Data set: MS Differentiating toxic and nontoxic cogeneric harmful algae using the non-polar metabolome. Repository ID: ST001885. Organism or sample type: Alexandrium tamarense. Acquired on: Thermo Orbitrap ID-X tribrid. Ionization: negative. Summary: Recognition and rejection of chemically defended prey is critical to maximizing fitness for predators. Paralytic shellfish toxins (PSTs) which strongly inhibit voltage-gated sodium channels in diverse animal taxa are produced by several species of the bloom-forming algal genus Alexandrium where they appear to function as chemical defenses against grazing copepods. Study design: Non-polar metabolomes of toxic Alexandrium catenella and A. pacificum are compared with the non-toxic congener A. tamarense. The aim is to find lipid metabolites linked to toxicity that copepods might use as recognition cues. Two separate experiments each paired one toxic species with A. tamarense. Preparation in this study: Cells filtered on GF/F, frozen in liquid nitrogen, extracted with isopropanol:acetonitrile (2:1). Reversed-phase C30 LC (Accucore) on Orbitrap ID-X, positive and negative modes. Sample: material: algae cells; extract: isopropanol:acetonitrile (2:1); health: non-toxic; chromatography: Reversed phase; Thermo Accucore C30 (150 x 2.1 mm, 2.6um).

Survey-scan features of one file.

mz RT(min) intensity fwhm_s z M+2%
432.865 10.57 8.2e4 9 - -
772.802 10.66 1.4e5 72 - -
580.865 10.67 1.3e5 95 - -
218.989 10.72 9.0e4 93 - -
173.435 10.75 8.5e4 16 - -
306.919 10.79 1.7e5 95 - -
774.799 10.82 9.0e4 34 - -
376.903 10.84 7.6e4 71 - -
623.113 10.87 9.0e4 103 - -
609.098 10.92 9.2e4 38 - -
629.043 10.92 7.7e4 90 - -
374.906 11.09 2.1e5 106 - -
173.435 11.10 7.8e4 9 - -
645.056 11.13 9.3e4 111 - -
704.815 11.15 1.4e5 82 - -
500.853 11.15 1.1e5 105 - -
611.095 11.20 1.0e5 97 - -
444.891 11.20 9.9e4 98 - -
706.812 11.23 9.8e4 44 - -
595.082 11.26 9.2e4 26 - -
782.831 11.30 3.0e5 76 1 -
784.828 11.32 9.9e4 57 - -
657.074 11.32 9.2e4 84 - -
659.071 11.33 9.2e4 120 - -
597.079 11.33 7.7e4 68 - -
840.790 11.34 1.0e5 57 - -
625.110 11.34 9.1e4 96 - -
643.059 11.34 7.8e4 78 - -
636.827 11.35 1.3e5 94 - -
1366.979 11.37 8.1e4 17 - -
852.816 11.38 8.9e4 43 - -
510.882 11.39 3.3e5 102 - -
568.839 11.41 1.2e5 98 - -
442.894 11.42 3.0e5 95 - -
716.841 11.42 1.2e5 85 - -
714.844 11.43 3.4e5 89 - -
908.778 11.44 8.0e4 39 - -
512.879 11.45 1.1e5 90 - -
578.868 11.47 3.4e5 95 - -
646.856 11.51 3.3e5 96 - -
638.824 11.51 9.7e4 14 - -
648.853 11.59 1.1e5 93 - -
850.819 11.66 2.3e5 77 - -
173.435 11.67 9.7e4 7 - -
986.794 11.69 1.2e5 30 - -
918.806 11.70 1.8e5 49 - -
787.846 11.70 9.8e4 6 - -
1054.781 11.70 9.3e4 8 - -
719.858 11.70 1.1e5 7 - -
975.533 11.71 2.1e5 4 - -
844.595 11.71 1.9e5 5 1 -
355.019 11.71 1.6e5 11 - -
487.020 11.71 1.4e5 8 - -
337.029 11.71 1.2e5 7 - -
465.018 11.71 1.2e5 9 - -
368.999 11.71 9.9e4 9 - -
537.018 11.71 9.7e4 10 - -
449.023 11.71 7.9e4 27 - -
647.052 11.71 7.8e4 11 - -
259.002 11.72 1.3e5 12 - -
218.989 11.72 9.4e4 18 - -
996.823 11.73 4.6e5 6 1 -
758.866 11.73 3.2e5 6 - -
1064.810 11.73 2.8e5 6 1 -
690.879 11.73 2.6e5 6 - -
589.901 11.73 1.6e5 7 1 -
962.829 11.73 1.5e5 5 - -
1200.785 11.73 1.4e5 6 - -
1098.804 11.73 1.1e5 6 - -
501.036 11.73 1.0e5 8 - -
672.859 11.73 9.9e4 12 - -
725.374 11.73 9.6e4 4 - -
957.815 11.73 9.6e4 7 - -
1059.796 11.73 9.3e4 5 - -
401.005 11.73 9.0e4 6 - -
923.821 11.73 8.8e4 6 - -
821.839 11.73 8.4e4 8 - -
889.827 11.73 8.1e4 8 - -
753.852 11.73 8.0e4 8 - -
1132.798 11.74 2.2e5 4 1 -
894.842 11.74 2.2e5 6 - -
341.004 11.74 1.7e5 8 - -
1030.816 11.74 1.5e5 6 1 -
323.013 11.74 1.3e5 8 - -
387.026 11.74 1.2e5 8 - -
604.871 11.74 1.2e5 7 - -
1166.792 11.74 1.0e5 4 - -
173.436 11.74 1.0e5 4 - -
419.032 11.74 9.3e4 11 - -
244.986 11.74 8.6e4 10 - -
369.035 11.74 8.1e4 14 - -
373.010 11.75 1.8e5 12 - -
351.008 11.75 1.0e5 5 - -
241.011 11.75 9.6e4 7 - -
1268.772 11.75 9.5e4 4 - -
808.834 11.75 8.8e4 7 - -
855.833 11.75 8.8e4 7 - -
826.854 11.76 2.3e5 6 - -
725.876 11.76 1.8e5 7 - -
405.017 11.76 1.7e5 11 - -
291.008 11.76 1.6e5 11 - -
308.998 11.76 1.4e5 9 - -
622.891 11.76 1.2e5 4 - -
358.994 11.76 1.2e5 14 - -
469.030 11.76 1.1e5 9 - -
345.104 11.76 1.1e5 8 - -
254.987 11.76 8.0e4 9 - -
451.039 11.76 8.0e4 8 - -
319.002 11.76 8.0e4 7 - -
401.005 11.76 7.8e4 3 - -
209.004 11.76 7.7e4 7 - -
1234.780 11.77 7.8e4 6 - -
273.017 11.78 9.0e4 12 - -
180.973 11.79 2.8e5 10 - -
194.989 11.79 9.9e4 11 - -
740.846 11.79 7.8e4 9 - -
213.015 11.81 8.2e4 26 - -
662.841 11.83 1.0e5 3 - -
866.804 11.83 9.1e4 3 - -
730.829 11.83 8.1e4 4 - -
594.854 11.83 1.3e5 3 - -
458.880 11.83 1.1e5 4 - -
526.868 11.83 8.8e4 5 - -
254.917 11.84 8.6e4 7 - -
390.892 11.85 8.9e4 6 - -
322.904 11.86 9.2e4 6 - -
200.859 11.92 9.9e4 3 - -
174.956 11.93 1.0e5 10 - -
845.598 11.94 1.4e5 7 - -
